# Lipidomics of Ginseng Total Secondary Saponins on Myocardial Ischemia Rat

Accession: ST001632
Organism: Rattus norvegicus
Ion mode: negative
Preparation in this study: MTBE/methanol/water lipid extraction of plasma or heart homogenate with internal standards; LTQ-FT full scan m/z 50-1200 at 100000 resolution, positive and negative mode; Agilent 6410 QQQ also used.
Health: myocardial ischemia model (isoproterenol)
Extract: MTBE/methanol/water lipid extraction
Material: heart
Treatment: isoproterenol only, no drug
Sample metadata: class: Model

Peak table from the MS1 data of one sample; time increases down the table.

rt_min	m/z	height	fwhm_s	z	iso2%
12.95	832.144	2.9e3	7	-	-
12.97	988.693	1.2e4	7	-	-
12.97	822.577	1.2e4	8	1	-
12.97	869.645	8.7e3	8	-	-
12.97	429.311	8.4e3	5	-	-
12.97	832.342	6.3e3	7	2	-
12.97	832.911	5.0e3	4	-	-
12.97	832.059	4.4e3	5	3	-
12.97	832.257	3.9e3	5	-	-
12.97	832.077	3.6e3	8	3	-
12.98	926.609	1.2e4	4	-	-
12.98	743.607	9.9e3	4	-	-
12.98	916.567	4.9e3	6	-	-
13.00	830.625	5.9e3	5	-	-
13.02	414.821	1.4e4	5	-	-
13.02	627.530	1.0e4	6	-	-
13.02	856.593	8.5e3	7	-	-
13.05	803.561	6.0e3	15	-	-
13.05	886.551	5.7e3	16	-	-
13.05	859.655	3.4e3	7	-	-
13.06	828.515	1.2e4	4	-	-
13.06	880.529	9.2e3	5	-	-
13.06	807.548	8.0e3	4	1	-
13.06	767.606	5.2e3	3	-	-
13.06	829.583	3.6e3	16	-	-
13.08	831.661	7.3e3	5	-	-
13.08	778.560	5.1e3	15	-	-
13.08	869.609	3.5e3	9	-	-
13.10	834.525	9.1e3	17	-	-
13.10	789.547	4.4e3	11	-	-
13.11	1002.709	1.3e4	7	1	-
13.11	872.637	1.2e4	6	-	-
13.11	860.598	6.0e3	3	-	-
13.13	906.633	1.3e4	4	1	-
13.13	408.821	1.2e4	4	-	-
13.13	848.576	8.5e3	5	-	-
13.13	707.526	5.1e3	4	-	-
13.15	880.606	6.9e3	7	-	-
13.15	861.548	4.0e3	21	-	-
13.15	856.610	2.2e3	4	-	-
13.16	708.613	1.1e4	6	-	-
13.16	737.556	6.4e3	13	-	-
13.16	835.529	6.2e3	10	-	-
13.16	865.500	5.2e3	10	-	-
13.16	762.506	4.5e3	9	-	-
13.16	832.588	4.1e3	10	-	-
13.16	747.515	2.7e3	6	-	-
13.18	656.583	8.7e3	7	-	-
13.18	890.586	8.6e3	6	-	-
13.18	715.551	8.0e3	7	-	-
13.18	922.578	5.8e3	7	-	-
13.18	833.629	5.7e3	4	-	-
13.19	679.506	1.2e4	6	1	-
13.19	885.548	1.0e4	18	-	-
13.19	873.669	9.6e3	7	-	-
13.21	928.624	1.5e4	5	-	-
13.21	657.510	1.3e4	4	-	-
13.21	902.608	1.3e4	4	1	-
13.21	1084.713	1.3e4	4	-	-
13.21	1199.749	1.1e4	3	-	-
13.21	704.559	1.1e4	4	-	-
13.21	604.567	8.4e3	4	-	-
13.21	970.719	8.3e3	5	-	-
13.21	858.523	5.5e3	9	-	-
13.21	738.507	3.8e3	9	-	-
13.21	852.574	3.1e3	16	-	-
13.21	991.680	2.4e3	5	-	-
13.21	1187.827	2.3e3	10	-	-
13.23	682.530	1.4e4	4	-	-
13.23	730.574	1.4e4	6	-	-
13.24	1188.706	6.3e3	14	-	-
13.26	858.742	4.5e3	11	-	-
13.26	858.706	4.1e3	10	-	-
13.28	941.636	1.4e4	8	1	-
13.28	797.653	1.3e4	7	1	-
13.28	858.645	9.3e3	7	1	-
13.28	857.468	3.6e3	6	3	-
13.28	857.199	3.4e3	8	3	-
13.28	857.959	3.2e3	11	-	-
13.28	857.363	2.7e3	6	2	-
13.29	847.644	1.4e4	9	-	-
13.29	874.664	1.3e4	9	-	-
13.29	771.638	1.2e4	6	1	-
13.29	967.634	1.2e4	8	1	-
13.29	915.619	1.1e4	8	1	-
13.29	821.630	7.9e3	9	1	-
13.29	857.391	4.1e3	6	2	-
13.29	858.761	3.5e3	6	-	-
13.29	857.989	3.3e3	6	-	-
13.29	858.505	3.1e3	8	3	-
13.29	857.351	2.5e3	6	2	-
13.29	832.799	1.9e3	5	-	-
13.31	857.800	4.9e3	6	1	-
13.31	449.823	4.6e3	6	-	-
13.31	857.817	4.3e3	7	1	-
13.31	857.516	4.0e3	7	-	-
13.31	857.852	2.9e3	8	1	-
13.31	857.915	2.5e3	6	-	-
13.32	849.639	9.9e3	8	-	-
13.32	1161.734	4.8e3	12	-	-
